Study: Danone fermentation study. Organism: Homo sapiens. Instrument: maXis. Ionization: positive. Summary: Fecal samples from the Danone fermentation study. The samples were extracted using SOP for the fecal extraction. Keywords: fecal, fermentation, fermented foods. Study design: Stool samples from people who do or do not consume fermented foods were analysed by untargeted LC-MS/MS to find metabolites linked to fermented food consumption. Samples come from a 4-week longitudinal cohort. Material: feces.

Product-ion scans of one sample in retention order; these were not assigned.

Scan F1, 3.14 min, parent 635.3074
	pic 269.1294 / 5.4
	pic 319.1602 / 3.8
	pic 321.1294 / 2.9
	pic 323.1209 / 3.2
	pic 323.1470 / 5.4
	pic 323.1882 / 4.4
	pic 330.0333 / 2.9
	pic 343.1664 / 100.0
	pic 344.1709 / 29.9
	pic 352.1834 / 2.9
	pic 425.2179 / 3.2
	pic 467.2377 / 4.2
	pic 510.2228 / 7.1
	pic 635.3107 / 99.9

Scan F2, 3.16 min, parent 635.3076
	pic 225.0979 / 5.3
	pic 258.1147 / 5.7
	pic 321.1680 / 10.5
	pic 323.1443 / 10.0
	pic 325.1938 / 7.6
	pic 337.0963 / 6.0
	pic 343.1671 / 100.0
	pic 344.1673 / 35.1
	pic 365.1494 / 9.0
	pic 425.1435 / 5.5
	pic 467.2446 / 7.9
	pic 510.2151 / 6.8
	pic 633.3169 / 6.0
	pic 635.3085 / 67.9

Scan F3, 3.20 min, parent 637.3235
	pic 269.1238 / 4.3
	pic 271.1473 / 7.1
	pic 285.1609 / 7.5
	pic 322.1736 / 3.1
	pic 323.1521 / 6.6
	pic 337.1088 / 5.9
	pic 343.1668 / 36.1
	pic 344.1734 / 78.1
	pic 345.1794 / 15.2
	pic 469.2599 / 4.1
	pic 470.2546 / 3.2
	pic 512.2401 / 6.2
	pic 635.3025 / 4.6
	pic 637.3234 / 100.0

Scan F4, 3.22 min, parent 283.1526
	pic 99.0440 / 20.2
	pic 137.1009 / 8.4
	pic 149.0938 / 11.6
	pic 151.0734 / 10.7
	pic 163.1098 / 11.9
	pic 167.1062 / 10.4
	pic 205.1238 / 12.5
	pic 223.1351 / 23.7
	pic 227.1290 / 9.9
	pic 247.1378 / 17.7
	pic 249.1152 / 11.9
	pic 265.1479 / 53.3
	pic 281.1801 / 14.4
	pic 283.1516 / 100.0

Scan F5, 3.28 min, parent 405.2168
	pic 157.0107 / 49.4
	pic 163.0729 / 88.8
	pic 188.1132 / 61.8
	pic 191.0599 / 78.7
	pic 243.1378 / 42.7
	pic 245.0475 / 40.4
	pic 291.1401 / 49.4
	pic 323.1248 / 49.4
	pic 337.1059 / 100.0
	pic 361.2166 / 52.8
	pic 368.2332 / 51.7
	pic 389.1808 / 56.2
	pic 403.1386 / 41.6
	pic 403.1828 / 45.0

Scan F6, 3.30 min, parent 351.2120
	pic 123.1317 / 6.7
	pic 165.0884 / 7.6
	pic 191.0577 / 7.3
	pic 199.0655 / 6.3
	pic 203.1252 / 7.0
	pic 212.9690 / 8.9
	pic 235.0991 / 11.9
	pic 293.1378 / 6.0
	pic 333.1363 / 5.9
	pic 333.2026 / 8.2
	pic 349.1226 / 6.5
	pic 349.1616 / 36.3
	pic 349.2008 / 18.5
	pic 351.2127 / 100.0

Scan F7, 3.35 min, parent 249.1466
	pic 95.0787 / 8.7
	pic 97.0239 / 9.0
	pic 129.1252 / 9.3
	pic 132.0443 / 9.0
	pic 149.1004 / 10.3
	pic 157.0154 / 7.7
	pic 179.0569 / 10.6
	pic 187.0223 / 10.3
	pic 189.1605 / 8.3
	pic 219.0992 / 23.4
	pic 220.1034 / 10.3
	pic 222.1070 / 9.3
	pic 240.1060 / 12.5
	pic 249.1458 / 100.0

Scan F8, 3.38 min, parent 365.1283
	pic 139.0775 / 57.4
	pic 154.9398 / 31.5
	pic 166.0840 / 33.3
	pic 167.0717 / 48.1
	pic 197.1314 / 33.3
	pic 221.1022 / 35.2
	pic 254.9588 / 33.3
	pic 290.6881 / 45.4
	pic 347.1777 / 63.9
	pic 349.1728 / 33.3
	pic 349.1997 / 89.8
	pic 363.0847 / 40.8
	pic 363.1468 / 100.0
	pic 363.1782 / 80.6

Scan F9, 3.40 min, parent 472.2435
	pic 105.0334 / 5.4
	pic 121.0997 / 5.1
	pic 180.1028 / 100.0
	pic 181.1060 / 9.4
	pic 225.0790 / 5.1
	pic 249.1463 / 14.6
	pic 261.1085 / 13.9
	pic 301.1365 / 5.6
	pic 303.1727 / 34.1
	pic 326.0777 / 4.9
	pic 347.1564 / 31.8
	pic 421.1816 / 7.6
	pic 469.2386 / 4.7
	pic 472.2425 / 54.5

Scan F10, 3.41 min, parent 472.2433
	pic 100.0467 / 8.2
	pic 133.1032 / 7.7
	pic 180.1021 / 100.0
	pic 181.1056 / 9.0
	pic 215.1084 / 8.4
	pic 223.0610 / 11.8
	pic 261.1068 / 13.1
	pic 277.0966 / 9.5
	pic 303.1693 / 33.1
	pic 347.1623 / 49.0
	pic 367.1771 / 9.2
	pic 455.2304 / 8.2
	pic 469.2943 / 8.8
	pic 472.2441 / 86.2

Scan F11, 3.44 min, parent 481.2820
	pic 125.0601 / 17.1
	pic 197.1286 / 15.2
	pic 229.1232 / 18.4
	pic 263.1716 / 17.4
	pic 279.1575 / 15.5
	pic 283.0958 / 16.1
	pic 326.1038 / 16.5
	pic 385.2243 / 26.8
	pic 394.2389 / 15.2
	pic 409.2401 / 18.4
	pic 445.2570 / 100.0
	pic 446.2657 / 45.8
	pic 479.2754 / 22.6
	pic 481.2789 / 21.9

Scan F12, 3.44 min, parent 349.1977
	pic 95.0639 / 5.0
	pic 143.0710 / 6.9
	pic 163.1025 / 3.9
	pic 176.0556 / 3.8
	pic 206.9766 / 3.7
	pic 209.1394 / 4.4
	pic 218.0725 / 3.7
	pic 245.0696 / 3.8
	pic 313.1657 / 22.7
	pic 314.1724 / 3.8
	pic 317.0223 / 4.6
	pic 331.1659 / 4.8
	pic 347.1821 / 6.4
	pic 349.2003 / 100.0

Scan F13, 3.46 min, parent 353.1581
	pic 127.0742 / 9.0
	pic 165.0901 / 8.2
	pic 184.1092 / 5.4
	pic 211.1365 / 5.6
	pic 212.0967 / 5.1
	pic 234.1006 / 5.8
	pic 292.1017 / 5.6
	pic 311.0854 / 8.3
	pic 316.1274 / 6.7
	pic 321.1796 / 5.6
	pic 337.1659 / 8.5
	pic 351.1813 / 34.6
	pic 351.2164 / 100.0
	pic 353.1592 / 72.0

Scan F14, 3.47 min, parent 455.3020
	pic 119.0835 / 11.8
	pic 128.0792 / 10.7
	pic 138.0900 / 14.6
	pic 148.1106 / 37.2
	pic 149.1172 / 13.0
	pic 165.1377 / 49.3
	pic 180.1010 / 82.7
	pic 303.1711 / 99.5
	pic 314.1421 / 11.0
	pic 332.1190 / 11.3
	pic 452.2366 / 11.8
	pic 453.1881 / 19.0
	pic 453.2192 / 28.4
	pic 453.2819 / 100.0

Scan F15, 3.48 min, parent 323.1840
	pic 89.0242 / 5.4
	pic 133.0472 / 4.9
	pic 160.0454 / 5.3
	pic 185.0991 / 6.0
	pic 232.0904 / 5.0
	pic 261.1110 / 6.5
	pic 269.1229 / 7.0
	pic 290.2249 / 5.0
	pic 301.1506 / 5.2
	pic 305.1714 / 7.7
	pic 307.1486 / 6.5
	pic 321.1462 / 5.7
	pic 321.1728 / 10.6
	pic 323.1837 / 100.0

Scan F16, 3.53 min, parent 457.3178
	pic 77.8828 / 4.0
	pic 148.1131 / 15.4
	pic 149.0577 / 3.2
	pic 165.1373 / 20.9
	pic 166.1419 / 4.8
	pic 180.1025 / 100.0
	pic 181.1064 / 9.3
	pic 233.0771 / 4.1
	pic 239.0989 / 3.2
	pic 305.1871 / 19.9
	pic 306.1867 / 6.5
	pic 455.1414 / 3.5
	pic 455.2235 / 5.8
	pic 457.3231 / 7.8

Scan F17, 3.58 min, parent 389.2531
	pic 181.1196 / 4.0
	pic 201.0874 / 3.1
	pic 215.0720 / 4.1
	pic 217.0830 / 13.3
	pic 235.0945 / 4.8
	pic 247.0447 / 3.2
	pic 348.2180 / 3.2
	pic 371.1782 / 3.5
	pic 386.2180 / 3.5
	pic 387.1433 / 6.0
	pic 387.1999 / 3.9
	pic 387.2379 / 6.4
	pic 387.4421 / 3.3
	pic 389.2527 / 100.0

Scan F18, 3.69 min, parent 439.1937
	pic 109.0629 / 8.6
	pic 127.0618 / 6.3
	pic 150.9699 / 6.1
	pic 154.0885 / 5.6
	pic 163.0752 / 5.4
	pic 195.0647 / 8.1
	pic 226.1256 / 8.2
	pic 243.1121 / 5.8
	pic 323.0982 / 8.4
	pic 334.0981 / 8.1
	pic 341.1057 / 5.6
	pic 437.2003 / 10.9
	pic 437.2393 / 13.1
	pic 439.1919 / 100.0

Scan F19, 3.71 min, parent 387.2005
	pic 95.0865 / 15.9
	pic 97.0997 / 19.3
	pic 99.0428 / 14.2
	pic 137.0608 / 14.9
	pic 143.1100 / 16.9
	pic 157.0842 / 15.5
	pic 175.0991 / 22.0
	pic 183.1404 / 14.2
	pic 215.0257 / 17.2
	pic 263.8373 / 14.2
	pic 369.1917 / 26.3
	pic 385.1087 / 15.2
	pic 385.2253 / 14.9
	pic 387.2016 / 100.0

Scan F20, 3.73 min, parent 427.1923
	pic 84.9637 / 6.9
	pic 125.0923 / 10.5
	pic 127.0727 / 5.5
	pic 195.1041 / 6.4
	pic 209.0769 / 8.7
	pic 215.1548 / 6.4
	pic 241.0844 / 5.6
	pic 251.0840 / 6.0
	pic 309.1947 / 10.8
	pic 390.2085 / 5.5
	pic 391.2464 / 7.2
	pic 404.0341 / 6.0
	pic 425.2184 / 26.1
	pic 427.1943 / 100.0

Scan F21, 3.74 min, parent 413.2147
	pic 137.0991 / 6.2
	pic 149.0589 / 7.6
	pic 156.0601 / 5.7
	pic 165.1295 / 6.5
	pic 189.1214 / 8.0
	pic 209.1542 / 8.0
	pic 224.0485 / 6.8
	pic 225.1064 / 8.5
	pic 233.0741 / 6.8
	pic 261.0742 / 5.9
	pic 267.1235 / 9.7
	pic 411.1687 / 6.3
	pic 411.2030 / 10.4
	pic 413.2152 / 100.0

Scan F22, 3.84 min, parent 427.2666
	pic 83.0475 / 6.6
	pic 93.0725 / 4.8
	pic 95.0892 / 4.5
	pic 190.1414 / 4.2
	pic 214.2628 / 4.3
	pic 271.1533 / 4.7
	pic 281.1719 / 6.0
	pic 284.6943 / 3.8
	pic 297.1215 / 4.0
	pic 367.1541 / 3.9
	pic 395.2195 / 4.1
	pic 425.2158 / 16.8
	pic 425.2512 / 10.3
	pic 427.2685 / 100.0

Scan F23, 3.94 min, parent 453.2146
	pic 107.0315 / 5.9
	pic 136.1615 / 7.3
	pic 209.0774 / 5.4
	pic 209.1319 / 7.6
	pic 213.1099 / 6.5
	pic 261.1132 / 6.1
	pic 332.1640 / 6.2
	pic 335.1828 / 7.6
	pic 349.1330 / 8.1
	pic 351.1855 / 9.1
	pic 377.1932 / 10.8
	pic 433.2745 / 6.2
	pic 451.2638 / 100.0
	pic 453.2126 / 68.0

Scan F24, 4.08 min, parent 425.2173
	pic 105.0334 / 7.4
	pic 133.0941 / 6.5
	pic 137.1060 / 5.3
	pic 205.0906 / 5.3
	pic 237.1582 / 5.0
	pic 245.1360 / 5.6
	pic 251.1429 / 4.9
	pic 292.1275 / 5.4
	pic 371.0621 / 5.1
	pic 386.1555 / 5.0
	pic 389.2414 / 6.2
	pic 409.2439 / 5.3
	pic 423.2256 / 24.1
	pic 425.2153 / 100.0

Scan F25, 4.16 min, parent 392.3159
	pic 135.1200 / 17.3
	pic 159.1165 / 12.1
	pic 163.1450 / 15.9
	pic 167.1073 / 17.0
	pic 191.1507 / 14.6
	pic 201.1640 / 15.4
	pic 215.1804 / 34.9
	pic 240.1587 / 12.1
	pic 263.2016 / 15.1
	pic 357.2793 / 64.8
	pic 358.2765 / 11.8
	pic 374.3058 / 81.3
	pic 375.3114 / 17.6
	pic 392.3210 / 100.0

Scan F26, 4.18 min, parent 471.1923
	pic 145.0955 / 4.4
	pic 171.0337 / 4.6
	pic 189.0511 / 4.9
	pic 209.0493 / 6.9
	pic 227.0593 / 15.2
	pic 245.0717 / 34.9
	pic 246.0750 / 5.2
	pic 263.0825 / 24.4
	pic 283.0852 / 4.5
	pic 301.0964 / 18.6
	pic 302.0945 / 5.4
	pic 319.1076 / 19.7
	pic 469.2383 / 6.3
	pic 471.1917 / 100.0

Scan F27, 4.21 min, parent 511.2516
	pic 125.0980 / 4.3
	pic 166.0852 / 2.8
	pic 223.0966 / 2.5
	pic 251.1328 / 2.7
	pic 267.1224 / 2.7
	pic 309.1722 / 2.8
	pic 349.2048 / 3.0
	pic 357.6826 / 3.1
	pic 448.8439 / 2.7
	pic 495.2568 / 2.8
	pic 509.2336 / 7.8
	pic 509.2699 / 10.3
	pic 509.3093 / 14.1
	pic 511.2499 / 100.0

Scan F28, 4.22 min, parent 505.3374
	pic 125.0945 / 10.7
	pic 135.1153 / 4.7
	pic 149.0175 / 4.5
	pic 227.1281 / 11.6
	pic 245.1371 / 5.6
	pic 293.1754 / 7.3
	pic 313.1696 / 4.8
	pic 453.2486 / 5.0
	pic 469.2316 / 4.8
	pic 471.2643 / 10.4
	pic 503.2209 / 7.1
	pic 503.2541 / 6.1
	pic 503.3025 / 15.2
	pic 505.3368 / 100.0

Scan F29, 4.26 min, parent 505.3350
	pic 179.0042 / 2.1
	pic 212.0937 / 2.5
	pic 233.0653 / 3.6
	pic 235.0666 / 2.1
	pic 245.0733 / 1.9
	pic 247.1029 / 1.9
	pic 258.3145 / 1.9
	pic 261.1070 / 3.3
	pic 267.1201 / 1.9
	pic 412.7105 / 2.1
	pic 464.9824 / 2.1
	pic 503.2371 / 2.8
	pic 503.2931 / 5.0
	pic 505.3325 / 100.0

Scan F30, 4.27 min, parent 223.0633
	pic 81.0733 / 11.7
	pic 124.9390 / 8.8
	pic 131.0886 / 9.5
	pic 136.9251 / 11.3
	pic 139.1108 / 13.1
	pic 148.1108 / 9.2
	pic 151.0176 / 8.8
	pic 170.0790 / 10.6
	pic 187.1023 / 9.2
	pic 190.9633 / 8.8
	pic 207.0361 / 48.4
	pic 207.1497 / 12.4
	pic 209.0141 / 33.9
	pic 223.0641 / 100.0
